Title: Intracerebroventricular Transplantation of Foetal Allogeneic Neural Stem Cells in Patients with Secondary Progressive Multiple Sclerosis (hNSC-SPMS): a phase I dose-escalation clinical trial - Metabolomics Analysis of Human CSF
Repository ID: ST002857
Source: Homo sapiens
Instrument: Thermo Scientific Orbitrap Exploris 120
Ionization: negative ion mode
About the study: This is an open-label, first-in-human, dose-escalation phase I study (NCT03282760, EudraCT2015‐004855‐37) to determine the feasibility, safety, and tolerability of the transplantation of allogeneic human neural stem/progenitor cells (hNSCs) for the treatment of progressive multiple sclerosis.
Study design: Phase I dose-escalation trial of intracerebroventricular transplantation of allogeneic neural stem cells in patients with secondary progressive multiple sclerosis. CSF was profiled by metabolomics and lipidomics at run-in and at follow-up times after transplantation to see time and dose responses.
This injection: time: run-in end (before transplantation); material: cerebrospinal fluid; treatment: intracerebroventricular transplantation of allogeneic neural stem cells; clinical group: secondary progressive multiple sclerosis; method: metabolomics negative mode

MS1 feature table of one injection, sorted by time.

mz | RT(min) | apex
158.8709 | 3.75 | 9.0e4
394.2809 | 3.75 | 8.7e4
156.0013 | 3.75 | 8.5e4
337.2361 | 3.75 | 8.3e4
684.1730 | 3.75 | 6.2e4
128.0353 | 3.76 | 1.2e6
417.3406 | 3.76 | 5.3e5
473.3850 | 3.76 | 4.8e5
647.1271 | 3.76 | 4.1e5
329.2883 | 3.76 | 3.3e5
174.8871 | 3.76 | 2.6e5
240.0810 | 3.76 | 2.0e5
407.2655 | 3.76 | 2.0e5
121.0295 | 3.76 | 1.7e5
607.2026 | 3.76 | 1.5e5
803.1609 | 3.76 | 1.5e5
306.1965 | 3.76 | 1.3e5
117.0557 | 3.76 | 1.3e5
94.9251 | 3.76 | 1.2e5
351.2208 | 3.76 | 1.1e5
215.0924 | 3.76 | 1.1e5
403.2887 | 3.76 | 9.5e4
313.1147 | 3.76 | 9.1e4
300.1025 | 3.76 | 8.3e4
411.1697 | 3.76 | 8.0e4
631.2467 | 3.76 | 7.8e4
259.1187 | 3.76 | 7.2e4
114.0197 | 3.76 | 7.0e4
103.0401 | 3.76 | 1.2e6
593.1224 | 3.76 | 5.7e5
65.0145 | 3.76 | 5.2e5
685.1154 | 3.76 | 4.8e5
846.6227 | 3.76 | 4.3e5
510.3651 | 3.76 | 4.1e5
669.1749 | 3.76 | 4.1e5
103.0037 | 3.76 | 3.9e5
655.1592 | 3.76 | 3.7e5
129.0557 | 3.76 | 3.1e5
117.0193 | 3.76 | 3.1e5
403.3064 | 3.76 | 3.0e5
232.9246 | 3.76 | 2.8e5
172.9579 | 3.76 | 2.8e5
285.0832 | 3.76 | 2.7e5
253.2173 | 3.76 | 2.7e5
94.9806 | 3.76 | 2.7e5
179.0350 | 3.76 | 2.5e5
341.1088 | 3.76 | 2.0e5
670.1211 | 3.76 | 2.0e5
343.1710 | 3.76 | 1.9e5
216.0626 | 3.76 | 1.8e5
185.0431 | 3.76 | 1.6e5
721.0923 | 3.76 | 1.4e5
75.0088 | 3.76 | 1.3e5
131.0350 | 3.76 | 1.3e5
519.1036 | 3.76 | 1.3e5
116.0353 | 3.76 | 1.3e5
372.2940 | 3.76 | 1.2e5
516.3911 | 3.76 | 1.1e5
954.1231 | 3.76 | 1.1e5
618.4846 | 3.76 | 1.1e5
401.1302 | 3.76 | 1.0e5
843.6593 | 3.76 | 9.1e4
167.0451 | 3.76 | 8.2e4
504.1220 | 3.76 | 7.8e4
185.0819 | 3.76 | 7.3e4
679.5469 | 3.76 | 7.1e4
175.9329 | 3.76 | 7.0e4
267.2329 | 3.76 | 6.9e4
123.9021 | 3.77 | 9.6e5
519.3907 | 3.77 | 8.6e5
844.6072 | 3.77 | 6.9e5
445.0846 | 3.77 | 6.8e5
820.6072 | 3.77 | 3.1e5
871.6916 | 3.77 | 2.2e5
201.9061 | 3.77 | 1.3e5
832.6071 | 3.77 | 1.3e5
536.3807 | 3.77 | 1.2e5
820.5636 | 3.77 | 1.1e5
231.0873 | 3.77 | 1.1e5
617.2311 | 3.77 | 1.1e5
377.0856 | 3.77 | 9.3e4
187.0612 | 3.77 | 8.9e4
357.0138 | 3.77 | 8.0e4
729.1418 | 3.77 | 7.8e4
816.5758 | 3.77 | 7.8e4
729.1776 | 3.77 | 6.8e4
521.1373 | 3.77 | 1.3e6
160.9355 | 3.77 | 4.5e5
221.8005 | 3.77 | 2.6e5
147.9465 | 3.77 | 2.6e5
92.9280 | 3.77 | 2.4e5
223.7984 | 3.77 | 2.2e5
830.5922 | 3.77 | 1.5e5
161.9136 | 3.77 | 1.4e5
311.0993 | 3.77 | 1.0e5
806.5918 | 3.77 | 9.6e4
85.0295 | 3.77 | 9.4e4
870.6225 | 3.77 | 7.5e4
179.0561 | 3.77 | 6.9e4
167.8367 | 3.77 | 2.3e5
